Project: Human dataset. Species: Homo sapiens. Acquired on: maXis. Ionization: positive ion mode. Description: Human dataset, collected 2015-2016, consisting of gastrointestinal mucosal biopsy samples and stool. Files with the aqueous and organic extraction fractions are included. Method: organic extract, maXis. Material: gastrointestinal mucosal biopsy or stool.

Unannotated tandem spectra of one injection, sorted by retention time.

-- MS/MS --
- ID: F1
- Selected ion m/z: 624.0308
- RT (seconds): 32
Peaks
393.9683[3]
455.9862[3]
475.9909[3]
477.9863[5]
540.0039[11]
558.0134[4]
622.0286[100]
624.0319[2]

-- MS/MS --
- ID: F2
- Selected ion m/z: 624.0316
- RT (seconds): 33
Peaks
393.9686[3]
455.9856[2]
475.9910[2]
477.9867[5]
540.0035[11]
558.0134[4]
622.0283[100]

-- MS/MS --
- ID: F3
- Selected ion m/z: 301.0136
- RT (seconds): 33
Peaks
107.0617[11]
108.0681[20]
109.0683[3]
115.9590[3]
129.1031[4]
147.1141[3]
156.0718[3]
159.0786[7]
168.0347[5]
169.0630[10]
170.0683[7]
185.0806[62]
186.0881[100]
187.0894[12]
204.0294[20]
205.0365[3]
206.0309[3]
219.0417[9]
220.0518[5]
221.0566[90]
222.0598[7]
223.0536[16]

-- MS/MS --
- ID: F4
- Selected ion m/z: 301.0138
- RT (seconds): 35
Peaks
107.0585[13]
108.0673[18]
109.0710[5]
128.0688[4]
146.0728[3]
159.0775[7]
168.0527[6]
169.0631[5]
170.0677[4]
185.0806[50]
186.0888[100]
187.0914[14]
188.0910[3]
204.0317[11]
205.0322[3]
206.0278[4]
219.0402[8]
220.0438[3]
221.0566[70]
222.0597[9]
223.0538[26]
224.0527[4]

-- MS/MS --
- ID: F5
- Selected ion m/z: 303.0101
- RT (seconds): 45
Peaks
106.0492[3]
107.0602[12]
108.0670[30]
109.0707[3]
158.0686[6]
159.0786[8]
160.0819[3]
169.0623[6]
170.0700[6]
184.0731[6]
185.0813[56]
186.0883[100]
187.0913[28]
188.0928[3]
204.0310[18]
206.0281[12]
219.0439[9]
220.0458[7]
221.0571[55]
222.0596[7]
223.0536[34]
224.0588[7]

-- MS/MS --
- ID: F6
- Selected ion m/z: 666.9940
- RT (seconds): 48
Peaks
122.0210[7]
146.0596[7]
334.2740[6]
336.9323[7]
352.0207[7]
354.9357[6]
373.9638[11]
413.9745[9]
430.9700[9]
445.1313[7]
475.9993[7]
477.9854[8]
488.7514[6]
539.9994[14]
541.0041[10]
558.0096[18]
582.0203[7]
602.0295[11]
613.4217[7]
621.9435[6]
622.0236[100]
623.0259[11]

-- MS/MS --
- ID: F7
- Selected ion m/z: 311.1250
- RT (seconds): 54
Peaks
84.0975[12]
102.0912[12]
109.1046[12]
128.0103[11]
150.1941[12]
152.0369[42]
167.0628[12]
170.0463[51]
180.0323[12]
183.1287[11]
188.0557[35]
198.0434[72]
204.0307[16]
206.0723[14]
208.1182[12]
216.0522[100]
217.0688[11]
230.1405[16]
234.0578[17]
256.1341[11]
279.0729[12]
281.0929[14]

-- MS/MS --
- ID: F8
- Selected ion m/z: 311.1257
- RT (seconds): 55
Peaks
103.1403[8]
130.8325[10]
138.0621[8]
141.0490[10]
150.0565[23]
152.0368[42]
159.0604[20]
160.0814[9]
170.0475[38]
171.0460[14]
188.0599[32]
198.0419[100]
199.0399[12]
206.0689[9]
213.2626[12]
216.0518[81]
217.0526[13]
234.0691[25]
235.0712[10]
240.0735[9]
257.8837[9]
299.1087[20]

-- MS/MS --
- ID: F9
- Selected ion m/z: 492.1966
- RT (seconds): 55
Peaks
152.0370[14]
170.0483[23]
172.0428[100]
173.0451[10]
188.0550[11]
190.0532[96]
191.0577[12]
208.0637[60]
209.0652[9]
265.1207[22]
266.0286[34]
283.1317[54]
284.0411[50]
284.1310[20]
285.1261[69]
286.1312[10]
301.1403[32]
302.0500[46]
303.1348[64]
304.1438[21]
379.1147[57]
397.1211[33]

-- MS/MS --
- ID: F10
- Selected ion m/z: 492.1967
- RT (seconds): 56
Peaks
152.0376[17]
170.0475[12]
172.0432[100]
188.0567[20]
190.0541[95]
208.0648[58]
209.0663[9]
265.1201[29]
266.0276[26]
283.1308[42]
284.0416[41]
284.1346[17]
285.1259[92]
286.1285[9]
301.1419[26]
302.0509[33]
302.1404[9]
303.1371[84]
304.1403[12]
379.1127[37]
380.1147[10]
397.1234[36]

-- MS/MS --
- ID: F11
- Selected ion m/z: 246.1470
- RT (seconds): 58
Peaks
114.0922[14]
133.0629[11]
136.0717[100]
139.0073[5]
142.0680[17]
143.0794[5]
151.0742[81]
152.0356[42]
152.0736[4]
153.0377[5]
154.0851[6]
156.0827[4]
157.9944[5]
159.0092[5]
160.0811[27]
170.0472[56]
171.0522[5]
174.0368[5]
188.0573[36]
190.1071[11]
199.1131[9]
206.0680[6]

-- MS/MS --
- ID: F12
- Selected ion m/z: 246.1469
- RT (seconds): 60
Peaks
84.1212[6]
96.0786[5]
113.9047[7]
114.0911[21]
119.1030[5]
132.0974[7]
133.0617[17]
136.0717[100]
137.0770[7]
140.0710[5]
142.0692[19]
151.0736[86]
152.0361[22]
152.0586[5]
152.9152[5]
153.0694[6]
160.0788[40]
170.0485[60]
171.0474[13]
188.0569[30]
189.0570[7]
206.0707[10]

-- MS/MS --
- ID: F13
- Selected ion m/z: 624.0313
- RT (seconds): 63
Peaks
393.9691[3]
455.9847[3]
475.9909[3]
477.9865[5]
540.0043[13]
541.0059[2]
558.0146[4]
622.0281[100]
624.0299[3]

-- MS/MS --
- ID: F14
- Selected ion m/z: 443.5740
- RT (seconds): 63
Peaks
130.0810[16]
152.0359[19]
170.0245[21]
188.0330[16]
208.0610[16]
214.0143[40]
215.0321[44]
232.0250[13]
233.0355[26]
251.0551[50]
281.0909[26]
282.0951[23]
283.0932[24]
299.1023[44]
300.1071[100]
301.1022[44]
305.1166[13]
328.1087[17]
338.1961[13]
346.1239[19]
352.0284[13]
386.0292[13]

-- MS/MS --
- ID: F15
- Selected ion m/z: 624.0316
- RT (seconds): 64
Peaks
331.9513[2]
393.9689[3]
415.9697[2]
455.9859[3]
475.9911[3]
477.9869[5]
540.0039[14]
558.0138[5]
622.0286[100]
624.0323[3]

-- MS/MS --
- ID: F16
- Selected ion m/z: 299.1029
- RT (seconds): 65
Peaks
114.0895[41]
114.1107[25]
136.9294[37]
140.9947[22]
142.0731[24]
151.0730[100]
151.0944[22]
152.0415[58]
161.9682[24]
168.9558[25]
170.0246[25]
170.0467[44]
187.0315[29]
197.0208[32]
202.0620[23]
203.1190[35]
206.0217[22]
216.0439[23]
224.9019[27]
229.0215[25]
231.0250[36]
249.0327[35]

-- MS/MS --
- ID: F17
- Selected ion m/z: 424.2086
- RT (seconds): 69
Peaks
152.0353[3]
170.0479[8]
188.0572[4]
198.0423[78]
199.0449[8]
200.0410[2]
206.0674[3]
216.0524[100]
217.0564[10]
218.0557[2]
234.0632[36]
235.0672[3]
265.1184[2]
283.1315[3]
311.1257[22]
312.1282[2]
329.1379[5]

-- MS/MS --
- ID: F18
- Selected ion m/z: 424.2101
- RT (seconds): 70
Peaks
89.0556[3]
120.0791[3]
152.0377[7]
170.0491[10]
173.0418[4]
182.0812[3]
188.0573[5]
198.0423[100]
199.0473[4]
200.0385[4]
206.0719[5]
216.0519[100]
217.0543[5]
234.0631[31]
265.1187[7]
273.0983[3]
283.1472[3]
311.1262[27]
312.1268[4]
313.2059[5]
329.1378[6]
331.2117[4]

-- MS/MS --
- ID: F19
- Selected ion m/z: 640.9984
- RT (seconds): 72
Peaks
112.0497[9]
125.9898[11]
247.9203[9]
268.9894[11]
284.9882[9]
290.9925[10]
313.1899[11]
376.8071[10]
378.9826[9]
430.9620[10]
435.9767[9]
437.8559[12]
463.1337[10]
518.0010[11]
521.9934[10]
571.9749[10]
574.0733[10]
582.0065[28]
585.8492[9]
602.0180[100]
602.1948[12]
603.0186[20]

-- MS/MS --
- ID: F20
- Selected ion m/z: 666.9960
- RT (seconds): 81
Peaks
149.9700[10]
264.9314[11]
326.1792[9]
330.7545[11]
331.1956[13]
340.9651[10]
371.9801[10]
382.0612[10]
392.4071[10]
393.9636[10]
405.1971[9]
435.0070[11]
497.9214[13]
521.0218[10]
538.1201[12]
540.0005[18]
553.3975[10]
582.1981[10]
602.0291[12]
622.0217[100]
622.0946[12]
623.0308[21]

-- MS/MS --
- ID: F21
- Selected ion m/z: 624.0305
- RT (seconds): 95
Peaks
331.9516[2]
393.9684[4]
413.9748[2]
455.9857[3]
475.9919[3]
477.9869[5]
540.0046[14]
558.0145[5]
622.0287[100]
624.0305[2]

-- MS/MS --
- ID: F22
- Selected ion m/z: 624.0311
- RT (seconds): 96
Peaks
331.9518[2]
393.9693[3]
413.9748[2]
415.9702[2]
455.9851[3]
475.9926[3]
477.9877[5]
540.0048[11]
558.0143[4]
622.0287[100]

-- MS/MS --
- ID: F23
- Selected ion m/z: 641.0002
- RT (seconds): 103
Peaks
206.9614[12]
214.1140[11]
230.1117[12]
272.1661[11]
330.0103[12]
333.9544[11]
387.1682[12]
410.7737[12]
453.9864[11]
455.9813[24]
456.9745[14]
517.9968[12]
519.0004[19]
521.9980[13]
531.0610[11]
540.0038[19]
563.0080[11]
582.0121[44]
602.0199[100]
603.0270[18]
618.9731[15]
637.9762[19]

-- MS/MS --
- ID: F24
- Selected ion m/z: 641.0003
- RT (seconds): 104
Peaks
164.9567[12]
231.0564[11]
241.0238[11]
247.9672[12]
274.9327[11]
276.8823[11]
279.9735[11]
282.9950[11]
310.9916[10]
315.1911[11]
337.8634[11]
373.9264[10]
516.7837[10]
518.0010[12]
538.0293[13]
541.9866[11]
582.0168[12]
586.2485[11]
602.0176[100]
602.1415[17]
603.0149[27]
637.9712[11]

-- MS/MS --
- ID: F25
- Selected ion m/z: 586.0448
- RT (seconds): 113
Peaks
105.9960[11]
125.9898[12]
133.0632[12]
190.0961[11]
192.9985[14]
196.0592[12]
268.1246[11]
313.2567[11]
319.1950[12]
329.2162[11]
336.1228[14]
351.0070[11]
367.2300[12]
409.7992[11]
412.8227[12]
413.9725[11]
414.9862[11]
491.0921[10]
543.7233[11]
558.0124[100]
559.0235[25]
559.1171[11]

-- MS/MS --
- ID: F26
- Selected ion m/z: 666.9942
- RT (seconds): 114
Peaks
152.0585[10]
222.8515[13]
250.9182[10]
336.7900[11]
359.7152[14]
376.0550[10]
386.4487[14]
389.2359[11]
393.9608[13]
416.8875[10]
419.2041[11]
455.9771[13]
474.9894[11]
477.9824[19]
491.2022[12]
499.9816[10]
508.2336[11]
540.0001[20]
601.0148[10]
602.0263[19]
622.0247[100]
623.0317[20]

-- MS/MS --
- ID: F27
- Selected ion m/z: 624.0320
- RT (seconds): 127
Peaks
393.9692[3]
415.9701[2]
455.9852[3]
475.9911[2]
477.9877[5]
540.0041[14]
558.0145[4]
622.0284[100]
624.0314[2]

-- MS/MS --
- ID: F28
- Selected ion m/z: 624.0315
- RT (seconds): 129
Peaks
393.9690[3]
413.9746[2]
455.9847[2]
475.9910[3]
477.9875[4]
540.0043[12]
558.0141[4]
622.0286[100]
624.0312[2]

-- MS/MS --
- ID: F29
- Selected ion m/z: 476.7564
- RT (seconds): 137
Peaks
110.0712[100]
129.1004[33]
130.0858[19]
147.1109[27]
164.1181[20]
166.0593[70]
199.1047[29]
209.1386[22]
220.1062[46]
223.1557[25]
227.1013[27]
237.1336[85]
238.1327[21]
240.1325[24]
251.1489[68]
258.1429[43]
276.1508[31]
290.1596[27]
350.2143[24]
352.1952[21]
387.1827[36]
427.2212[25]

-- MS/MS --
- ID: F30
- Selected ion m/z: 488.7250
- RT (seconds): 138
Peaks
120.0806[100]
129.1084[16]
140.0798[22]
141.1032[17]
143.1165[18]
175.1173[17]
177.1012[37]
205.1209[18]
212.1026[18]
212.1392[15]
219.1018[18]
225.0259[19]
255.1430[50]
272.1724[17]
276.1308[16]
288.0768[32]
305.1337[18]
316.1587[18]
343.2058[37]
351.9570[17]
359.1184[18]
458.2383[34]

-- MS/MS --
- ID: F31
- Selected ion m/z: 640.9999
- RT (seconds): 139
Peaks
133.0609[17]
184.1049[19]
207.0728[18]
216.0963[23]
254.1496[16]
258.0655[17]
283.1119[17]
301.8958[18]
307.9946[22]
371.1217[19]
445.6766[20]
453.9881[21]
517.9995[24]
552.3738[17]
571.3187[20]
574.7733[17]
599.7628[23]
602.0204[100]
603.0073[25]
617.9620[21]
625.3388[17]
637.9888[30]

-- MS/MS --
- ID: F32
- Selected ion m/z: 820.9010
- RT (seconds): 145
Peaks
130.0476[24]
147.1105[27]
169.0946[42]
213.0853[47]
241.0821[25]
259.0930[46]
266.1492[25]
276.1508[47]
298.1375[49]
332.1400[28]
342.1284[91]
343.1297[47]
360.1371[66]
381.1738[28]
413.1639[88]
414.1657[27]
470.2310[31]
472.2731[100]
473.2813[24]
606.3168[29]
606.8159[24]
640.3573[46]

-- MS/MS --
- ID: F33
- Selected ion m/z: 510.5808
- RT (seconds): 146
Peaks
102.0540[17]
110.0708[83]
136.0747[100]
158.0907[21]
173.0910[27]
175.1175[51]
181.1059[31]
185.1262[20]
201.0852[33]
209.1036[29]
227.1004[18]
266.1226[39]
269.1216[20]
287.1331[30]
304.1588[38]
337.1957[31]
365.1900[23]
408.2310[19]
417.2428[34]
436.2278[29]
488.2791[59]
489.2800[19]

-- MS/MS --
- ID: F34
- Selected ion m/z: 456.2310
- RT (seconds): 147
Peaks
110.0708[57]
120.0786[26]
129.1001[34]
140.0685[23]
156.0743[100]
157.0757[23]
159.0737[68]
169.0963[47]
169.1308[28]
181.0810[26]
187.0704[30]
189.0888[24]
195.1060[22]
199.0716[26]
209.1010[25]
216.0976[36]
226.1176[28]
227.1106[66]
239.1230[53]
243.1081[41]
269.1254[24]
326.1836[22]

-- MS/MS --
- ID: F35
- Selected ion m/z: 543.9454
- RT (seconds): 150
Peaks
116.0721[31]
127.0482[36]
129.1010[51]
143.1169[24]
155.0789[24]
156.0754[72]
171.1091[40]
173.0568[21]
183.1474[22]
185.1246[22]
187.0687[32]
199.1019[27]
201.1195[32]
213.0864[55]
226.1535[100]
258.1422[24]
284.1217[63]
286.1378[23]
307.2073[22]
314.1327[24]
325.2207[27]
471.3300[24]

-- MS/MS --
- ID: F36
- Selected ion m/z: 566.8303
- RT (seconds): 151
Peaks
120.0629[12]
129.1015[23]
173.1265[100]
174.1305[10]
185.1324[7]
187.1065[10]
198.1207[7]
201.1221[33]
202.1231[8]
212.1001[7]
213.0843[9]
216.1332[15]
226.1514[8]
228.1325[9]
230.1121[32]
231.0957[22]
248.1212[15]
269.1873[8]
346.2119[10]
371.2268[7]
400.2539[8]
428.2453[8]

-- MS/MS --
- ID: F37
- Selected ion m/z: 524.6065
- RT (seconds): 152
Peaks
110.0695[21]
116.0678[31]
120.0816[23]
129.1032[34]
141.0981[20]
147.1181[21]
183.1082[19]
185.0883[22]
201.1206[100]
202.1174[20]
213.0840[45]
226.1533[49]
229.1174[18]
246.1754[18]
253.0797[17]
281.1303[17]
283.0986[20]
284.1220[35]
318.1518[18]
374.2787[17]
471.3217[26]
496.2800[17]

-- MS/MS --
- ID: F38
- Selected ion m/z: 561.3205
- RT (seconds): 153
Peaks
130.0484[30]
131.0803[39]
132.1008[32]
145.0951[80]
159.0759[81]
173.0892[100]
181.0836[24]
183.1107[34]
185.0908[30]
201.1225[43]
203.1362[60]
230.1510[22]
242.1125[42]
254.1463[54]
258.1433[65]
272.1574[29]
304.1794[32]
313.1458[37]
341.1791[54]
359.1918[45]
360.1965[24]
412.2202[25]

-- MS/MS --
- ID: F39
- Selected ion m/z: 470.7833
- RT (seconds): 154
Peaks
102.0511[15]
102.0712[14]
129.0990[100]
141.0986[16]
143.1129[15]
169.0926[43]
169.1244[21]
171.1067[16]
186.1191[20]
187.1382[13]
195.1058[19]
199.1760[28]
201.1154[16]
212.1359[25]
225.1227[14]
226.1122[15]
230.1438[33]
242.1444[17]
271.0798[15]
299.1657[20]
300.1870[20]
405.2347[16]

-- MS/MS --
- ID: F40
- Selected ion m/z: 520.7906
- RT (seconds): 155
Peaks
127.0829[100]
129.0978[14]
147.1080[16]
155.0778[85]
156.0790[14]
169.1283[88]
189.0807[18]
197.1225[33]
217.0764[46]
243.1268[14]
248.1537[45]
252.1279[17]
266.1437[16]
284.1530[22]
298.1316[14]
316.1405[21]
330.1584[57]
361.2352[20]
385.2001[17]
395.1845[17]
413.1906[60]
498.2856[25]

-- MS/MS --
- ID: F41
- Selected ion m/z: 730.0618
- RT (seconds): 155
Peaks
102.0515[32]
129.0987[43]
130.0459[36]
169.0915[35]
181.0921[48]
183.1464[43]
195.0723[43]
211.1415[42]
213.0798[50]
241.0750[31]
252.1264[35]
259.0842[73]
264.0909[33]
270.1358[35]
282.1743[79]
283.1746[32]
312.1840[35]
342.1215[100]
355.2236[41]
360.1340[56]
413.1566[84]
583.3349[31]

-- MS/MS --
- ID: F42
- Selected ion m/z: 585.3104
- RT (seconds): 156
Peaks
129.0973[64]
141.0960[10]
169.0905[17]
185.0495[21]
186.0804[9]
195.0300[11]
202.0753[19]
203.1339[8]
212.0580[13]
213.0431[14]
230.0691[100]
230.1400[28]
231.0721[10]
254.1415[11]
272.1507[9]
280.1209[12]
298.1310[11]
299.1592[19]
300.1805[30]
343.1476[8]
428.2704[11]
558.0015[11]

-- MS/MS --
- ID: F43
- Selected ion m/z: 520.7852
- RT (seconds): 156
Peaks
127.0828[100]
129.0968[58]
130.0813[35]
147.1057[34]
155.0750[81]
169.0927[26]
169.1260[73]
197.1219[67]
217.0757[45]
243.1256[24]
248.1520[40]
256.1574[25]
284.1519[38]
298.1280[25]
330.1518[28]
331.1548[36]
395.1869[39]
413.1852[56]
413.2443[26]
414.1937[25]
429.2216[36]
474.3103[32]

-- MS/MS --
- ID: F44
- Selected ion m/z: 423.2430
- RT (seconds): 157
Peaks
117.0616[28]
120.0788[38]
126.0843[25]
129.0965[26]
132.0757[23]
136.0724[22]
143.1108[20]
147.1070[35]
157.1259[25]
159.1078[21]
173.1217[100]
181.0755[24]
185.0766[21]
185.1207[36]
186.1200[20]
190.1097[24]
199.1000[25]
201.1158[64]
260.1895[36]
272.1502[76]
343.1839[25]
402.2510[23]

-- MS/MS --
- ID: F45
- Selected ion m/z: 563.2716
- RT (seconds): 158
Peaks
110.0697[100]
120.0794[42]
129.1006[81]
147.1131[36]
155.0825[35]
159.0739[96]
186.1214[39]
187.0694[68]
192.0702[34]
199.1043[36]
209.1006[59]
215.1341[44]
217.0925[35]
226.1103[34]
237.1322[36]
243.1283[40]
249.1178[35]
287.1309[40]
298.1360[53]
316.1379[34]
370.1638[83]
441.2013[45]

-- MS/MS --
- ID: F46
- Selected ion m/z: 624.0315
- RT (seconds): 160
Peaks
393.9691[3]
455.9852[2]
475.9908[3]
477.9878[4]
540.0038[12]
558.0141[4]
622.0285[100]
624.0311[3]

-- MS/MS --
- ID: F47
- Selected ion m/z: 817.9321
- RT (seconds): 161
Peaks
130.0477[22]
156.0130[50]
181.0995[36]
185.0896[22]
211.1429[31]
213.0847[55]
241.0818[32]
270.1399[22]
282.1777[29]
285.0175[36]
294.1836[22]
298.1317[24]
342.1264[100]
343.1317[22]
360.1403[70]
413.1665[95]
431.1706[34]
444.2446[58]
446.2495[21]
612.3319[97]
613.3377[39]
725.4180[43]

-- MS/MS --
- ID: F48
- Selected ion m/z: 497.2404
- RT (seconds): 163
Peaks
104.0504[38]
105.0669[32]
120.0790[67]
129.0989[41]
132.0795[35]
136.0764[29]
156.0097[35]
156.0717[21]
166.0603[19]
184.0700[23]
186.1221[30]
199.1037[18]
205.1018[22]
206.0974[54]
233.1628[21]
251.1190[100]
252.1226[26]
254.0420[18]
279.1153[28]
280.1352[18]
285.0165[26]
307.0009[26]

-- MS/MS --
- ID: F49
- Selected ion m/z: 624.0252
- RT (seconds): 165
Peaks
393.9644[3]
455.9805[3]
475.9859[3]
477.9826[5]
539.9993[11]
558.0101[3]
622.0224[100]
624.0245[2]

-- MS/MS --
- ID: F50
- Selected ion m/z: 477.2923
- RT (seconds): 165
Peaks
127.0827[10]
129.0973[14]
147.1080[16]
155.0771[53]
156.0768[7]
187.0677[10]
199.1747[100]
200.1775[18]
215.1322[10]
218.1448[21]
227.1684[45]
228.1713[11]
256.1222[18]
284.1159[91]
285.1174[13]
300.1459[12]
331.2256[10]
369.2021[15]
370.2114[7]
397.1960[30]
440.2378[9]
468.2312[9]

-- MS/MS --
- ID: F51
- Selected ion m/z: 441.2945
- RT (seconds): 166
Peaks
108.0396[5]
116.0671[31]
120.0749[10]
155.0770[6]
155.1111[7]
171.0329[5]
184.0643[7]
185.0886[6]
185.1591[100]
186.1606[11]
199.1724[5]
201.1144[8]
212.1242[5]
213.1534[49]
214.1529[8]
225.1222[5]
227.1657[6]
229.1475[18]
231.1543[7]
249.1033[5]
303.1336[5]
329.1506[5]

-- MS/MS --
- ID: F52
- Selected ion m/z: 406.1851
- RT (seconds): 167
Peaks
91.0510[11]
93.0429[10]
110.0691[94]
120.0777[50]
135.0648[10]
136.0728[100]
137.0761[10]
156.0732[13]
162.0989[19]
166.0577[30]
174.0864[17]
176.1034[10]
192.0984[28]
207.1183[34]
235.1143[64]
237.1180[62]
238.1213[16]
285.1300[13]
303.1378[55]
304.1398[14]
313.1233[12]
382.1812[10]

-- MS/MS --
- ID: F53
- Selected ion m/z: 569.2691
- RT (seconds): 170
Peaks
101.0728[14]
110.0705[62]
111.0729[14]
120.0802[27]
130.0475[21]
136.0748[48]
166.0578[14]
183.1133[20]
192.0963[17]
195.0924[16]
235.1204[22]
237.1217[100]
238.1273[32]
264.1068[14]
265.1165[17]
282.1185[18]
285.1350[22]
297.1496[15]
369.1680[14]
413.6898[19]
497.2178[17]
546.8242[15]

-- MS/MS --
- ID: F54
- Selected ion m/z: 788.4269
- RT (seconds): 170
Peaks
169.1339[27]
184.0733[32]
197.1259[42]
242.1491[54]
245.1252[23]
254.1498[25]
259.1750[30]
272.1587[100]
286.1437[25]
325.1788[22]
361.2195[25]
370.2066[37]
371.1997[24]
387.1696[27]
419.2287[44]
444.2553[26]
472.2574[25]
489.2775[35]
517.2753[42]
518.2689[38]
603.5277[41]
614.3316[25]

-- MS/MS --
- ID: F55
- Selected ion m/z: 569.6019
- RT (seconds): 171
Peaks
110.0703[48]
120.0801[23]
129.1019[23]
136.0742[59]
159.0888[17]
166.0601[31]
183.1115[17]
192.0997[13]
207.1234[15]
219.1113[25]
229.1212[20]
235.1189[21]
237.1221[100]
238.1226[16]
257.1397[21]
265.1158[25]
282.1192[17]
321.1291[14]
325.1653[14]
327.1692[16]
329.1479[14]
370.1769[14]

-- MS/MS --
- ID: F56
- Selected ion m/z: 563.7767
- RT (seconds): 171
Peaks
110.0708[62]
120.0795[65]
129.1006[37]
136.0716[25]
147.1090[29]
175.1158[32]
180.0938[24]
187.1113[31]
207.1107[100]
208.1184[31]
229.1207[28]
235.1047[38]
237.1194[25]
239.0099[23]
244.1397[23]
251.1224[24]
271.1865[27]
280.1200[24]
285.1208[24]
293.1344[30]
356.9535[30]
358.1713[24]

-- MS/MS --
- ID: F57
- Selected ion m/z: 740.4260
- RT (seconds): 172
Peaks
129.1040[28]
159.0767[45]
159.0806[27]
159.0900[54]
186.1234[33]
201.1232[35]
212.1002[100]
217.1364[40]
245.1318[40]
296.1949[28]
299.1701[29]
300.1622[34]
313.1512[27]
313.1844[28]
314.1467[30]
317.1810[27]
325.1872[33]
412.2187[37]
426.2281[29]
441.2558[33]
459.2538[28]
659.3480[35]

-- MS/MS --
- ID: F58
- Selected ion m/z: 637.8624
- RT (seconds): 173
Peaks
115.0885[9]
129.1041[14]
136.0746[16]
158.0943[10]
159.0891[17]
175.1149[18]
183.1107[10]
185.1624[19]
199.1407[14]
199.1790[60]
201.1266[18]
227.1725[100]
228.1796[14]
233.1261[9]
235.1425[10]
256.1402[10]
261.1559[11]
284.1342[20]
326.2429[23]
388.2008[10]
404.2272[10]
425.3122[12]

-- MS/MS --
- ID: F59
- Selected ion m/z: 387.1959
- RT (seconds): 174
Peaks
112.0826[19]
113.9620[17]
115.9598[16]
123.0387[35]
133.0616[19]
149.0658[18]
151.0650[16]
157.0178[22]
166.0870[17]
176.1172[17]
181.0877[22]
183.0595[63]
195.0968[42]
198.0835[25]
205.0805[30]
250.1537[18]
255.1178[100]
256.1231[29]
281.1054[22]
285.0652[17]
285.1827[17]
387.1984[78]

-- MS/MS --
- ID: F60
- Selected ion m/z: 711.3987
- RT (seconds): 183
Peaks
136.0738[22]
171.1488[11]
185.1592[10]
187.1422[10]
199.1414[18]
199.1790[56]
200.1829[10]
213.1591[15]
215.1389[10]
227.1726[100]
228.1782[26]
235.1423[11]
256.1437[21]
309.1652[10]
312.2338[13]
325.1603[10]
326.2409[27]
327.2500[12]
376.2198[12]
417.7166[11]
425.3054[13]
431.2834[10]

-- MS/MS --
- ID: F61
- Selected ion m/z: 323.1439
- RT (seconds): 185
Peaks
99.0532[18]
120.0788[22]
152.9938[16]
165.0766[16]
185.0894[16]
202.0783[24]
203.0835[25]
207.0613[17]
209.0844[20]
223.0889[19]
228.0325[16]
234.0754[16]
235.1258[20]
238.0535[100]
239.0556[45]
240.0481[47]
251.0787[21]
267.1635[18]
273.0199[20]
275.0185[19]
305.1827[17]
321.1635[23]

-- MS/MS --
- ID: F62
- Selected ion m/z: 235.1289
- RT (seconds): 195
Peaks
109.0963[11]
116.0588[18]
127.0514[23]
128.0605[87]
129.0681[100]
130.0733[24]
131.0735[17]
133.0793[15]
141.0661[20]
153.0721[11]
158.9752[39]
160.9731[71]
160.9975[11]
162.9707[37]
171.0767[16]
177.1237[11]
187.0116[10]
202.0740[17]
216.0862[15]
218.0967[11]
229.0974[15]
235.1314[11]

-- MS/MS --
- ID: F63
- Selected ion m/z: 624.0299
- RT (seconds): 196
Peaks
393.9678[3]
455.9848[3]
475.9901[3]
477.9874[4]
540.0038[11]
558.0140[4]
622.0284[100]
624.0311[2]
